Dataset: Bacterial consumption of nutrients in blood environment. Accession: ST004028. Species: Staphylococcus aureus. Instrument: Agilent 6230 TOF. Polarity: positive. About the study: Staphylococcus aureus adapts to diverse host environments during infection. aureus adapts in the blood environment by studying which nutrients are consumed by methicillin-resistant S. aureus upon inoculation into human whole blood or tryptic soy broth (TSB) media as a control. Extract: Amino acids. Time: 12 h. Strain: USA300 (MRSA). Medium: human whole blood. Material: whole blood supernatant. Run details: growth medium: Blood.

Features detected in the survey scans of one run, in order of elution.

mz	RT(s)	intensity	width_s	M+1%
520.435	157	8.8e3	102	-
524.281	157	6.7e3	7	-
218.157	158	1.5e4	63	-
226.181	158	1.3e4	111	-
322.191	158	1.1e4	7	-
474.108	158	8.8e3	43	-
539.337	158	8.1e3	37	-
190.109	158	7.0e3	7	-
186.063	159	1.7e4	12	-
1128.492	159	1.1e4	1015	-
540.227	159	8.4e3	15	-
227.119	159	6.9e3	11	-
120.047	160	9.7e3	6	-
702.535	160	8.2e3	97	-
245.984	160	7.0e3	12	-
133.122	161	3.1e4	12	-
300.268	161	1.4e4	13	-
408.356	161	8.8e3	10	-
528.414	161	8.6e3	189	-
136.118	161	6.9e3	7	-
356.323	162	1.0e4	5	-
159.112	162	1.0e4	125	-
224.001	163	3.4e4	13	-
376.056	163	2.8e4	8	-
148.005	163	2.8e4	15	-
523.051	163	2.4e4	8	-
773.080	163	2.1e4	6	-
501.070	163	1.8e4	8	-
273.022	163	1.4e4	11	-
626.083	163	1.0e4	6	-
746.042	163	1.0e4	7	-
143.050	163	1.0e4	12	-
245.120	163	1.0e4	12	-
93.091	163	9.3e3	91	-
474.031	163	8.8e3	7	-
496.420	163	8.0e3	166	-
185.070	163	7.5e3	8	-
775.076	163	6.9e3	4	-
466.335	164	3.8e4	11	30
398.037	164	2.4e4	9	-
163.979	164	1.2e4	13	-
512.418	164	9.8e3	197	-
496.014	164	9.6e3	8	-
438.381	165	2.8e4	197	-
262.183	165	2.7e4	423	26
189.034	165	1.5e4	14	-
877.419	165	1.3e4	1024	-
668.367	165	1.3e4	880	-
996.415	165	1.3e4	1021	-
450.413	165	9.7e3	124	-
880.284	165	6.9e3	142	-
371.000	166	1.2e4	11	-
392.981	166	1.0e4	13	-
750.302	166	6.9e3	191	-
464.320	167	2.2e4	10	-
497.212	167	8.9e3	13	-
325.324	167	7.6e3	89	-
470.122	167	6.8e3	9	-
537.538	168	3.9e4	89	41
565.574	168	1.5e4	90	-
149.115	168	1.3e4	18	-
344.233	169	1.6e4	155	-
365.944	169	1.2e4	9	-
179.159	169	9.4e3	56	-
488.353	169	7.9e3	9	-
85.080	170	1.6e4	182	-
393.214	170	1.2e4	36	-
388.260	170	1.1e4	55	-
280.265	171	1.3e4	105	-
173.124	171	9.5e3	8	-
74.060	172	3.4e4	93	-
349.167	172	1.8e4	9	-
458.380	172	1.2e4	45	-
575.415	172	1.1e4	80	-
174.145	172	9.2e3	54	-
152.076	172	7.4e3	14	-
462.301	172	6.9e3	48	-
199.182	173	2.8e4	78	-
283.286	173	2.3e4	101	-
213.129	173	9.4e3	8	-
459.322	173	7.7e3	19	-
753.381	173	7.3e3	9	-
427.217	173	7.3e3	45	-
526.291	174	2.7e4	10	32
588.475	174	2.6e4	73	-
305.167	174	1.5e4	8	-
229.128	174	1.0e4	12	-
524.381	174	9.6e3	72	-
280.170	174	9.2e3	30	-
244.195	174	8.7e3	31	-
528.311	174	8.3e3	11	-
589.470	175	1.4e4	45	-
517.369	175	9.6e3	180	-
381.238	175	8.4e3	9	-
380.260	176	3.4e4	16	-
230.119	176	1.5e4	10	-
142.101	177	1.3e4	32	-
342.334	177	1.2e4	79	-
295.211	177	8.7e3	54	-
128.107	177	8.5e3	98	-
